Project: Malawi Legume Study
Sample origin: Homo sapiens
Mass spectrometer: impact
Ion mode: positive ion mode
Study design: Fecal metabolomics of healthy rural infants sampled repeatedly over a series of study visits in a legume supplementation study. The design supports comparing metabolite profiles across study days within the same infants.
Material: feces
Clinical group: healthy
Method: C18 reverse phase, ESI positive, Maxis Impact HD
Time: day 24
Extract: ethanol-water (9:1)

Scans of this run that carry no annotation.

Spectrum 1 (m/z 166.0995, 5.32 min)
83.975 (6), 84.959 (37), 124.088 (60), 125.074 (6), 143.975 (7), 148.086 (8), 149.083 (9), 166.100 (100)

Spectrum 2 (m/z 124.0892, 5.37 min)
82.063 (5), 83.061 (16), 124.088 (100)

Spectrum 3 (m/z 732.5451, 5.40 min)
117.093 (19), 158.963 (7), 175.137 (13), 184.074 (14), 219.160 (9), 288.289 (9), 304.226 (6), 350.206 (9), 363.235 (9), 393.174 (8), 419.167 (6), 427.225 (7), 465.347 (7), 497.368 (8), 586.226 (8), 599.422 (8), 670.034 (8), 674.088 (9), 688.520 (7), 711.999 (7), 715.536 (15), 732.550 (100)

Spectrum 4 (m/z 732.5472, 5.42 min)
99.081 (48), 115.075 (31), 117.090 (100), 118.100 (33), 119.096 (36), 146.072 (44), 175.131 (31), 184.072 (43), 233.177 (40), 257.231 (30), 285.165 (33), 291.211 (36), 293.017 (36), 329.184 (30), 337.108 (30), 353.112 (32), 354.912 (37), 407.309 (44), 473.986 (33), 536.103 (30), 602.804 (30), 644.117 (31)

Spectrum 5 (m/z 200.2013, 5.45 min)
93.069 (10), 97.992 (7), 112.955 (9), 117.953 (5), 141.038 (6), 152.977 (6), 155.108 (6), 155.977 (7), 167.072 (9), 170.999 (8), 180.082 (7), 188.084 (8), 200.203 (100)

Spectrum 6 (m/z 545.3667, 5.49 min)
120.067 (8), 134.925 (5), 134.966 (6), 142.022 (5), 210.140 (7), 217.063 (5), 248.951 (10), 262.929 (5), 286.190 (7), 286.257 (6), 337.108 (11), 338.107 (7), 346.031 (5), 376.094 (5), 381.347 (5), 383.021 (5), 416.923 (6), 441.892 (5), 460.985 (5), 462.919 (11), 543.291 (6), 545.371 (100)

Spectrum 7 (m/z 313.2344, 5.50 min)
105.037 (10), 107.050 (3), 121.072 (3), 125.097 (3), 131.057 (3), 135.082 (3), 149.059 (69), 150.057 (5), 157.015 (4), 157.105 (3), 163.130 (3), 169.123 (3), 171.097 (4), 173.128 (5), 187.115 (7), 233.986 (5), 239.151 (4), 242.099 (5), 254.138 (3), 273.013 (4), 293.205 (11), 313.236 (100)

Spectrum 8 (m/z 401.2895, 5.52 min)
117.983 (6), 124.992 (5), 137.064 (7), 144.166 (5), 175.033 (4), 227.181 (4), 243.060 (4), 254.925 (5), 286.112 (5), 299.103 (4), 301.148 (7), 311.947 (4), 321.867 (4), 322.153 (5), 340.693 (4), 369.093 (4), 374.834 (6), 378.022 (4), 385.332 (4), 397.974 (5), 399.311 (11), 401.288 (100)

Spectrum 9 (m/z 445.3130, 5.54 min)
97.987 (6), 128.952 (6), 151.108 (7), 222.960 (8), 229.138 (7), 250.937 (8), 285.233 (8), 297.167 (7), 300.261 (11), 335.166 (6), 382.016 (6), 383.184 (10), 383.211 (8), 384.195 (8), 420.977 (8), 425.299 (8), 428.194 (8), 428.266 (7), 437.803 (7), 443.231 (21), 443.337 (8), 445.315 (100)

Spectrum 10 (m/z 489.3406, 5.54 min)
115.960 (8), 134.098 (11), 144.068 (8), 179.011 (8), 179.975 (7), 198.969 (9), 231.128 (10), 233.076 (7), 264.034 (10), 278.098 (7), 285.067 (8), 347.986 (10), 350.814 (14), 352.897 (7), 371.109 (11), 384.247 (9), 407.052 (8), 438.175 (7), 443.198 (7), 454.240 (7), 487.291 (10), 489.341 (100)

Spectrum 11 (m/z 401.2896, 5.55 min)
84.957 (5), 100.949 (7), 119.064 (4), 140.068 (7), 160.089 (6), 197.007 (6), 205.127 (5), 211.074 (7), 213.171 (4), 237.107 (7), 246.056 (7), 278.978 (6), 296.191 (5), 304.936 (5), 310.985 (4), 326.951 (6), 346.997 (6), 353.268 (5), 368.251 (5), 383.296 (5), 399.306 (21), 401.288 (100)

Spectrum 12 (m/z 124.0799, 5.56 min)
82.071 (88), 107.058 (100)
